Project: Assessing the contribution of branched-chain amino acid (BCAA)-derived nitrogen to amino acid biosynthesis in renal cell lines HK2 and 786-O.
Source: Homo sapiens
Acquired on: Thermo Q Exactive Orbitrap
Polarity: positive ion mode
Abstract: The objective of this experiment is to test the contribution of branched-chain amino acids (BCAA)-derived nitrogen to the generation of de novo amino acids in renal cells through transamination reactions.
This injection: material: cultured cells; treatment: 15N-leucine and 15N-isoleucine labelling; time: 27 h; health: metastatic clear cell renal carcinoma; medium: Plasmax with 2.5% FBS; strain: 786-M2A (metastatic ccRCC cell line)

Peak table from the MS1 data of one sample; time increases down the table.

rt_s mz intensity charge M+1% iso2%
613 261.242 1.0e5 - - -
614 346.030 2.7e5 - - -
614 89.071 1.9e5 - - -
614 122.081 1.7e5 - - -
614 139.050 1.6e5 - - -
614 251.175 1.5e5 - - -
614 136.105 1.4e5 - - -
614 240.170 1.2e5 - - -
614 275.257 1.2e5 - - -
614 117.065 1.0e5 - - -
614 186.112 1.0e5 - - -
614 104.073 1.0e5 - - -
614 221.138 9.5e4 - - -
616 162.112 4.1e5 - - -
616 151.096 3.2e5 - - -
616 251.069 2.3e5 - - -
616 418.051 1.9e5 - - -
616 537.164 1.8e5 - - -
616 496.419 1.6e5 - - -
616 103.086 1.3e5 - - -
616 188.128 1.1e5 - - -
616 215.164 1.0e5 - - -
616 137.984 9.9e4 - - -
616 88.050 9.6e4 - - -
616 247.226 9.3e4 - - -
617 132.072 5.3e5 1 10 -
617 180.044 3.9e5 - - -
617 234.917 2.4e5 - - -
617 416.055 2.1e5 - - -
617 151.032 1.7e5 - - -
617 190.118 1.5e5 - - -
617 202.921 1.3e5 - - -
617 97.039 1.2e5 - - -
617 116.107 1.1e5 - - -
617 82.052 1.1e5 - - -
617 145.979 1.1e5 - - -
617 213.159 1.0e5 - - -
617 233.149 9.4e4 - - -
617 364.341 8.9e4 - - -
618 235.912 1.1e6 1 9 24
618 128.953 9.1e5 - - -
618 88.075 7.6e5 - - -
618 103.955 3.8e5 - - -
618 105.067 2.7e5 - - -
618 128.070 2.6e5 - - -
618 320.242 2.1e5 - - -
618 236.112 2.1e5 - - -
618 105.953 1.8e5 - - -
618 163.053 1.7e5 - - -
618 108.080 1.7e5 - - -
618 139.050 1.7e5 - - -
618 260.221 1.7e5 - - -
618 242.157 1.4e5 - - -
618 335.157 1.4e5 - - -
618 79.021 1.2e5 - - -
618 157.097 1.1e5 - - -
618 283.164 1.1e5 - - -
618 193.133 1.1e5 - - -
618 155.117 1.0e5 - - -
618 218.110 1.0e5 - - -
618 198.112 1.0e5 - - -
618 187.999 9.7e4 - - -
618 188.212 9.4e4 - - -
618 225.134 9.3e4 - - -
618 200.200 8.7e4 - - -
618 167.106 8.6e4 - - -
619 98.984 7.8e5 - - -
619 276.195 6.6e5 1 21 -
619 172.096 2.5e5 - - -
619 310.234 2.3e5 - - -
619 253.179 2.2e5 - - -
619 313.175 2.2e5 - - -
619 263.073 1.8e5 - - -
619 244.117 1.7e5 - - -
619 164.136 1.7e5 - - -
619 262.143 1.6e5 - - -
619 220.169 1.5e5 - - -
619 168.946 1.5e5 - - -
619 257.149 1.4e5 - - -
619 155.106 1.3e5 - - -
619 237.195 1.2e5 - - -
619 300.201 1.1e5 - - -
619 156.101 1.1e5 - - -
619 158.096 1.0e5 - - -
619 171.061 1.0e5 - - -
619 226.107 9.8e4 - - -
619 237.169 9.7e4 - - -
619 199.180 9.4e4 - - -
619 243.279 9.2e4 - - -
619 154.086 8.8e4 - - -
619 177.112 8.8e4 - - -
621 246.180 2.5e5 - - -
621 245.149 1.9e5 - - -
621 309.203 1.8e5 - - -
621 430.070 1.7e5 - - -
621 328.186 1.6e5 - - -
621 203.223 1.6e5 - - -
621 512.414 1.4e5 - - -
621 264.158 1.2e5 - - -
621 540.445 1.0e5 - - -
